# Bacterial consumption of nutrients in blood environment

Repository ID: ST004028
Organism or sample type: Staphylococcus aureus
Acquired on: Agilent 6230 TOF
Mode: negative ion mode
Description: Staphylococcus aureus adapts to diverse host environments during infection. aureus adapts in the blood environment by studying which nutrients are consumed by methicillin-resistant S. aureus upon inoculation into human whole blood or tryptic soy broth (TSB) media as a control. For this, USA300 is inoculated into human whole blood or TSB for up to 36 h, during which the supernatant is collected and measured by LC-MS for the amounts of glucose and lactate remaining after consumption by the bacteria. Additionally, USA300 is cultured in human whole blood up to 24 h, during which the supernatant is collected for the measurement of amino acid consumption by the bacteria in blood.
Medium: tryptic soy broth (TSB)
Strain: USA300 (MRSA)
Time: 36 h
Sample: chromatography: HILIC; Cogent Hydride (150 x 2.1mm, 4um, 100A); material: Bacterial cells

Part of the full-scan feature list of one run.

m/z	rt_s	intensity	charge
571.275	292	1.0e4	-
962.544	293	5.4e4	1
408.179	293	4.0e4	-
226.071	293	3.4e4	-
782.429	293	3.3e4	-
748.318	293	3.1e4	-
586.296	293	3.0e4	-
683.346	293	2.2e4	1
385.178	293	1.9e4	-
685.357	293	1.6e4	-
537.229	293	1.6e4	-
1095.666	293	1.5e4	1
618.287	293	1.4e4	-
559.284	293	1.3e4	-
737.376	293	1.3e4	-
657.343	293	1.2e4	-
487.241	294	5.4e4	-
1159.673	294	4.8e4	1
380.162	294	3.9e4	-
400.168	294	3.5e4	-
513.222	294	2.6e4	-
548.278	294	2.5e4	-
604.281	294	2.2e4	-
915.536	294	2.2e4	-
234.036	294	2.1e4	-
403.174	294	2.0e4	-
301.141	294	2.0e4	-
557.260	294	1.4e4	-
588.282	294	1.4e4	-
727.363	294	1.4e4	-
728.365	294	1.1e4	-
382.153	294	1.1e4	-
735.383	294	1.0e4	-
287.124	295	4.5e4	-
766.307	295	4.3e4	-
708.377	295	4.3e4	-
538.358	295	4.2e4	-
818.325	295	3.7e4	-
88.040	295	3.5e4	-
607.215	295	3.5e4	-
730.328	295	3.0e4	1
590.308	295	2.8e4	-
529.255	295	2.8e4	-
277.113	295	2.6e4	-
246.024	295	2.5e4	-
315.153	295	2.0e4	-
422.188	295	1.8e4	-
314.168	295	1.7e4	-
411.225	295	1.5e4	-
533.273	295	1.3e4	-
771.333	295	1.1e4	-
632.323	295	1.0e4	-
370.141	295	9.6e3	-
166.062	296	3.9e4	-
130.086	296	3.6e4	-
322.142	296	3.4e4	-
313.092	296	3.4e4	-
606.302	296	2.8e4	-
261.179	296	1.9e4	-
176.089	296	1.8e4	-
180.973	296	1.3e4	-
271.084	296	1.2e4	-
268.127	297	4.8e4	-
270.143	297	4.7e4	-
733.393	297	4.2e4	1
521.239	297	4.1e4	-
408.187	297	4.0e4	-
216.085	297	3.9e4	-
511.236	297	3.1e4	-
451.124	297	3.0e4	-
306.111	297	2.3e4	-
322.068	297	2.3e4	-
416.190	297	2.1e4	-
595.378	297	1.5e4	-
549.261	297	1.3e4	-
231.098	298	5.2e4	-
93.045	298	5.1e4	-
378.164	298	5.0e4	-
427.193	298	4.6e4	-
467.217	298	4.5e4	-
507.240	298	3.7e4	-
439.288	298	3.7e4	1
998.453	298	3.6e4	1
477.236	298	3.0e4	-
539.140	298	2.7e4	-
171.006	298	2.1e4	-
461.083	298	1.8e4	-
274.104	298	1.7e4	-
578.274	298	1.7e4	-
301.135	298	1.6e4	-
320.135	298	1.5e4	-
369.145	298	1.4e4	-
340.148	298	1.3e4	-
208.933	298	1.0e4	-
367.162	299	4.7e4	-
309.052	299	1.6e4	-
754.321	299	1.4e4	-
396.036	299	1.3e4	-
717.227	299	1.1e4	-
455.103	299	1.1e4	-
264.934	299	1.0e4	-
130.956	299	8.6e3	-
655.177	300	3.4e4	-
174.071	300	1.9e4	-
201.084	300	1.7e4	-
339.130	300	1.7e4	-
612.285	300	1.7e4	-
222.053	300	1.1e4	-
420.131	301	4.8e4	-
310.098	301	4.3e4	-
275.072	301	4.0e4	-
202.104	301	3.3e4	-
464.220	301	3.2e4	-
348.072	301	3.0e4	-
501.245	301	3.0e4	-
136.887	301	2.8e4	-
610.293	301	2.2e4	-
541.147	301	2.2e4	-
275.117	301	2.2e4	-
315.087	301	1.9e4	-
267.092	301	1.7e4	-
536.271	301	1.7e4	-
343.113	301	1.6e4	-
387.124	301	1.6e4	-
184.986	301	1.6e4	-
803.429	301	1.5e4	-
622.294	301	1.4e4	-
258.021	301	1.4e4	-
765.351	301	1.2e4	-
232.114	301	1.2e4	-
334.116	301	8.8e3	-
287.120	302	3.6e4	-
572.307	302	3.5e4	-
630.306	302	3.5e4	-
182.021	302	3.0e4	-
202.070	302	2.7e4	-
209.039	302	2.6e4	-
176.051	302	2.0e4	-
102.055	302	1.9e4	-
535.258	302	1.9e4	-
692.391	302	1.8e4	-
244.028	302	1.8e4	-
186.017	302	1.7e4	-
247.091	302	1.6e4	-
132.919	302	1.5e4	-
188.056	302	1.4e4	-
128.034	302	1.3e4	-
385.143	302	1.3e4	-
538.254	302	1.3e4	-
598.278	302	1.2e4	-
350.145	302	1.2e4	-
216.031	302	1.2e4	-
819.422	302	1.2e4	-
614.290	302	1.2e4	-
654.283	302	1.1e4	-
597.280	302	1.1e4	-
600.298	302	1.0e4	-
370.134	302	9.8e3	-
790.295	303	5.1e4	1
260.038	303	4.8e4	-
194.048	303	4.2e4	-
556.224	303	4.1e4	-
539.239	303	2.9e4	-
522.246	303	2.8e4	-
752.389	303	2.5e4	-
500.280	303	2.4e4	-
933.473	303	2.3e4	1
592.278	303	2.1e4	-
297.096	303	2.1e4	-
430.217	303	2.1e4	-
594.269	303	2.1e4	1
718.399	303	2.0e4	-
625.268	303	1.8e4	-
371.158	303	1.7e4	-
625.358	303	1.7e4	-
542.265	303	1.7e4	-
705.229	303	1.6e4	-
687.345	303	1.5e4	-
570.288	303	1.5e4	-
289.109	303	1.4e4	-
701.344	303	1.3e4	-
580.269	303	1.2e4	-
591.292	303	1.2e4	-
651.315	303	1.2e4	-
438.204	303	1.2e4	-
903.463	303	1.2e4	-
533.265	303	1.0e4	-
579.258	303	9.9e3	-
172.019	304	4.7e4	-
392.115	304	4.6e4	-
417.208	304	4.3e4	-
558.299	304	4.2e4	-
619.280	304	4.2e4	-
502.259	304	3.1e4	-
663.307	304	2.9e4	-
449.221	304	2.8e4	-
452.186	304	2.7e4	-
689.340	304	2.5e4	-
673.344	304	2.4e4	-
197.043	304	2.3e4	-
395.182	304	2.2e4	-
349.157	304	2.2e4	-
458.252	304	2.0e4	-
494.231	304	1.8e4	-
552.281	304	1.8e4	-
631.321	304	1.7e4	-
504.262	304	1.6e4	-
559.289	304	1.6e4	-
788.394	304	1.5e4	-
662.311	304	1.5e4	-
548.268	304	1.5e4	-
593.280	304	1.5e4	-
624.271	304	1.4e4	-
617.310	304	1.4e4	-
629.333	304	1.4e4	-
691.325	304	1.3e4	-
450.215	304	1.3e4	-
661.326	304	1.2e4	-
869.489	304	1.2e4	-
382.140	304	1.1e4	-
682.375	305	4.5e4	-
516.264	305	4.4e4	-
492.248	305	3.7e4	-
404.136	305	3.4e4	-
771.445	305	1.8e4	-
478.231	305	1.8e4	-
831.450	305	1.6e4	-
436.199	305	1.4e4	-
1122.614	305	1.3e4	-
829.454	305	8.5e3	-
373.205	306	5.2e4	-
526.318	306	2.5e4	-
843.466	306	2.4e4	-
708.390	306	1.8e4	-
315.081	306	1.6e4	-
400.217	307	1.8e4	-
627.351	307	1.5e4	-
414.235	307	1.2e4	-
551.318	308	4.4e4	-
966.563	308	4.4e4	1
482.296	308	3.8e4	-
314.171	308	1.3e4	-
304.147	308	6.7e3	-
215.102	309	1.7e4	-
295.139	310	4.0e4	1
704.358	310	1.9e4	-
260.124	310	1.7e4	-
84.009	310	8.0e3	-
847.366	310	6.3e3	-
162.066	311	3.2e4	-
200.016	311	3.1e4	-
132.922	311	1.2e4	-
548.990	311	9.2e3	-
345.029	311	8.7e3	-
413.015	311	8.3e3	-
481.003	311	8.0e3	-
738.924	311	8.0e3	-
439.976	312	3.1e4	1
507.964	312	2.8e4	-
289.986	312	2.7e4	-
221.998	312	2.0e4	-
697.911	312	1.5e4	-
268.004	312	1.5e4	-
752.951	312	1.5e4	-
765.897	312	1.3e4	-
956.959	312	1.3e4	-
698.979	312	1.2e4	-
834.952	312	1.2e4	-
684.963	312	1.2e4	-
766.965	312	1.2e4	-
820.936	312	1.1e4	-
616.976	312	1.1e4	-
387.114	312	1.1e4	-
888.924	312	1.0e4	-
902.939	312	1.0e4	-
630.990	312	9.3e3	-
359.043	312	9.3e3	-
495.017	312	8.6e3	-
427.029	312	8.3e3	-
563.003	312	8.3e3	-
970.928	312	7.9e3	-
1024.897	312	7.3e3	-
168.026	312	6.7e3	-
943.962	312	6.2e3	-
371.989	313	4.5e4	-
643.938	313	3.3e4	-
575.951	313	2.8e4	1
711.926	313	2.8e4	1
779.913	313	2.6e4	1
847.901	313	2.0e4	1
357.973	313	2.0e4	-
629.923	313	1.8e4	-
425.961	313	1.7e4	-
561.936	313	1.6e4	-
493.948	313	1.5e4	-
915.889	313	1.5e4	-
786.387	313	7.0e3	-
874.894	313	6.7e3	-
840.894	313	6.3e3	-
942.882	313	6.3e3	-
983.877	314	1.2e4	1
833.885	314	1.0e4	-
1051.863	314	9.8e3	-
1119.852	314	9.7e3	-
1187.839	314	8.8e3	-
718.401	314	8.7e3	-
901.871	314	8.0e3	-
650.414	314	8.0e3	-
684.405	314	7.9e3	-
752.395	314	7.6e3	-
820.383	314	7.4e3	-
956.355	314	7.1e3	-
969.858	314	6.5e3	-
922.364	314	6.5e3	-
616.418	314	6.2e3	-
854.375	315	8.6e3	-
990.352	315	8.4e3	-
1024.343	315	7.8e3	-
888.370	315	7.5e3	-
1092.330	315	6.2e3	-
779.378	315	6.1e3	-
1058.337	315	6.0e3	-
1098.802	316	1.4e4	-
840.333	317	8.6e3	1
657.387	317	6.3e3	-
431.026	318	4.7e4	-
499.014	318	2.7e4	-
567.001	318	1.5e4	-
634.988	318	1.2e4	-
525.230	318	1.2e4	-
1100.345	318	1.1e4	-
702.977	318	9.7e3	-
1168.332	318	8.5e3	-
318.064	318	7.6e3	-
593.217	318	7.3e3	-
770.964	318	7.0e3	-
838.951	318	6.2e3	-
760.408	319	1.5e4	-
896.382	319	1.4e4	-
998.363	319	1.1e4	1
1032.358	319	1.1e4	-
1134.338	319	1.0e4	-
1066.351	319	1.0e4	2
624.432	319	6.3e3	-
727.957	320	5.3e4	1
523.994	320	5.0e4	-
795.945	320	4.5e4	1
863.932	320	3.4e4	1
255.131	320	3.3e4	-
162.075	320	3.3e4	-
931.920	320	2.9e4	1
999.907	320	2.1e4	-
726.414	320	1.8e4	-
391.106	320	1.7e4	-
1067.895	320	1.7e4	1
828.396	320	1.7e4	-
1135.881	320	1.7e4	1
862.389	320	1.7e4	1
794.402	320	1.6e4	-
459.094	320	1.6e4	-
527.081	320	1.5e4	-
323.119	320	1.5e4	-
867.017	320	1.5e4	-
692.421	320	1.5e4	-
799.031	320	1.4e4	-
731.044	320	1.4e4	-
663.057	320	1.3e4	-
658.427	320	1.2e4	-
935.007	320	1.2e4	-
595.070	320	1.0e4	-
829.939	320	1.0e4	-
897.927	320	9.6e3	-
1101.889	320	9.1e3	-
1002.994	320	8.5e3	-
462.180	320	8.2e3	-
1169.876	320	8.2e3	-
862.882	320	7.4e3	-
998.860	320	6.4e3	-
496.100	320	6.2e3	-
828.899	320	6.1e3	-
1171.419	320	6.0e3	-
598.155	320	6.0e3	-
930.376	321	1.5e4	1
964.369	321	1.3e4	-
292.139	321	1.2e4	-
428.114	321	9.6e3	-
512.271	321	9.6e3	-
738.215	321	7.6e3	1
726.894	321	7.5e3	-
806.202	321	6.4e3	1
633.324	322	2.3e4	1
701.311	322	1.3e4	1
670.228	322	1.2e4	1
534.254	322	1.2e4	1
602.241	322	1.1e4	-
360.126	322	9.6e3	-
215.998	322	8.2e3	-
224.065	322	7.5e3	-
769.299	322	6.3e3	-
210.087	323	1.1e4	-
